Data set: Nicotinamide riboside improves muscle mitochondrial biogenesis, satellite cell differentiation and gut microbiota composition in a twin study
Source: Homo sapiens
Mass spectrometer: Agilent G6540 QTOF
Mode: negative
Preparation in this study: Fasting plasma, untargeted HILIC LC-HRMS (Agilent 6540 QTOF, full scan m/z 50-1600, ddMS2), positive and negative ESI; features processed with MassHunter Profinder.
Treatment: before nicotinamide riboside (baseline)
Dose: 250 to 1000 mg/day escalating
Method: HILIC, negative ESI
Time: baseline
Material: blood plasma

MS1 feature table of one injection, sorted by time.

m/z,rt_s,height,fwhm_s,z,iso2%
715.002,251,1.1e3,28,-,-
452.997,251,1.1e3,13,-,-
296.997,251,1.0e3,21,-,-
525.001,251,9.1e2,9,-,-
574.996,251,8.9e2,11,-,-
987.015,251,8.7e2,13,-,-
704.997,251,8.6e2,12,-,-
532.996,252,1.3e3,22,-,-
332.999,252,1.1e3,18,-,-
412.997,252,1.1e3,6,-,-
582.996,252,1.1e3,46,-,-
481.006,252,1.1e3,5,-,-
180.990,252,1.0e3,18,-,-
551.005,252,9.9e2,7,-,-
799.007,252,9.3e2,24,-,-
803.008,252,9.1e2,31,-,-
601.002,252,9.0e2,12,-,-
292.991,252,8.9e2,13,-,-
834.996,252,8.9e2,15,-,-
252.992,252,8.9e2,15,-,-
428.992,252,8.4e2,14,-,-
594.991,252,8.3e2,7,-,-
266.990,252,8.2e2,3,-,-
320.994,252,1.2e3,16,-,-
346.995,252,1.1e3,6,-,-
466.997,252,1.1e3,35,-,-
587.001,252,1.1e3,27,-,-
681.000,252,9.4e2,28,-,-
607.004,252,9.2e2,6,-,-
781.005,252,8.3e2,40,-,-
929.003,252,8.3e2,7,-,-
909.008,252,8.2e2,10,-,-
382.996,253,1.3e3,39,-,-
423.000,253,1.3e3,34,-,-
605.003,253,1.2e3,32,-,-
526.998,253,1.1e3,35,-,-
450.995,253,1.1e3,28,-,-
536.998,253,1.1e3,43,-,-
468.994,253,1.1e3,23,-,-
697.001,253,1.0e3,21,-,-
